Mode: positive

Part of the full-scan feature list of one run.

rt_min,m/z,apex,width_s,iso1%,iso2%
15.42,186.983,3.9e1,4,-,-
15.42,496.492,3.7e1,6,-,-
15.42,138.983,2.4e1,7,-,-
15.42,661.636,1.5e1,4,-,-
15.42,608.620,3.6e1,5,-,-
15.42,534.506,3.4e1,17,-,-
15.42,625.648,2.0e1,11,-,-
15.42,102.513,1.1e1,5,-,-
15.43,526.529,3.2e1,10,-,-
15.43,498.509,2.3e1,4,-,-
15.43,453.796,1.8e1,6,-,-
15.43,480.455,1.4e1,7,-,-
15.43,124.968,1.1e1,5,-,-
15.43,422.366,7.5e0,3,-,-
15.44,604.578,4.1e1,7,-,-
15.44,566.564,3.9e1,19,-,-
15.44,101.011,2.8e1,19,-,-
15.44,635.619,2.6e1,7,-,-
15.44,662.669,2.5e1,3,-,-
15.44,520.497,2.5e1,4,-,-
15.44,928.256,1.2e1,10,-,-
15.44,113.970,1.1e1,3,-,-
15.45,606.595,3.9e1,15,52,-
15.45,512.524,3.2e1,6,-,-
15.45,563.545,2.4e1,3,-,-
15.45,579.560,2.2e1,3,-,-
15.45,644.609,2.1e1,7,-,-
15.45,100.959,1.8e1,7,-,-
15.45,504.461,1.4e1,6,-,-
15.45,217.112,9.1e0,5,-,-
15.46,605.567,1.7e1,4,-,-
15.46,678.686,1.5e1,7,-,-
15.46,149.025,1.0e1,4,-,-
15.46,681.718,7.1e0,4,-,-
15.46,724.667,7.1e0,4,-,-
15.47,594.592,4.2e1,7,-,-
15.47,622.631,3.9e1,6,-,-
15.47,101.510,3.2e1,23,-,-
15.47,146.984,2.7e1,8,-,-
15.47,690.700,2.1e1,4,-,-
15.47,686.657,1.5e1,4,-,-
15.47,684.662,1.3e1,7,-,-
15.47,584.521,1.4e1,5,-,-
15.47,544.482,1.3e1,5,-,-
15.47,285.925,9.1e0,4,-,-
15.48,245.886,3.6e1,3,-,-
15.48,616.583,3.1e1,5,-,-
15.48,602.560,2.9e1,4,-,-
15.48,621.607,2.9e1,6,-,-
15.48,596.625,2.7e1,8,-,-
15.48,114.018,2.3e1,16,-,-
15.49,715.201,2.6e1,6,-,-
15.49,609.610,2.0e1,5,-,-
15.49,494.480,1.7e1,4,-,-
15.49,154.971,1.2e1,5,-,-
15.49,599.655,8.1e0,6,-,-
15.50,284.920,3.7e1,7,-,-
15.50,510.512,3.6e1,5,-,-
15.50,188.978,8.1e0,7,-,-
15.51,562.530,3.8e1,9,-,-
15.51,610.636,3.3e1,4,-,-
15.51,508.484,3.2e1,10,-,-
15.51,650.655,3.2e1,5,-,-
15.51,632.616,3.1e1,5,-,-
15.51,525.516,3.0e1,4,-,-
15.51,165.996,3.0e1,7,-,-
15.51,156.997,1.4e1,9,-,-
15.51,100.963,1.4e1,6,-,-
15.51,273.177,1.3e1,3,-,-
15.52,580.581,4.2e1,22,59,-
15.52,522.503,3.9e1,15,-,-
15.52,582.603,2.9e1,3,-,-
15.52,656.625,1.5e1,8,-,-
15.52,726.707,1.0e1,4,-,-
15.53,532.490,3.1e1,9,-,-
15.53,165.992,2.8e1,9,-,-
15.53,110.020,1.5e1,7,-,-
15.53,102.511,1.1e1,6,-,-
15.53,100.082,7.1e0,6,-,-
15.54,620.613,4.2e1,4,-,-
15.54,637.655,2.0e1,4,-,-
15.54,575.540,1.9e1,5,-,-
15.54,666.687,1.8e1,9,-,-
15.54,717.681,1.6e1,4,-,-
15.54,629.597,1.4e1,4,-,-
15.54,514.525,1.4e1,4,-,-
15.54,716.219,1.1e1,3,-,-
15.54,125.977,7.1e0,3,-,-
15.55,245.880,3.7e1,5,-,-
15.55,568.574,3.0e1,2,-,-
15.55,138.980,2.4e1,9,-,-
15.55,313.275,1.1e1,8,-,-
15.55,246.894,8.1e0,5,-,-
15.55,393.301,7.1e0,5,-,-
15.56,186.985,3.2e1,3,-,-
15.56,146.980,2.6e1,3,-,-
15.56,494.822,1.2e1,6,-,-
15.56,555.581,1.2e1,6,-,-
15.56,663.461,6.1e0,4,-,-
15.57,636.650,3.0e1,5,-,-
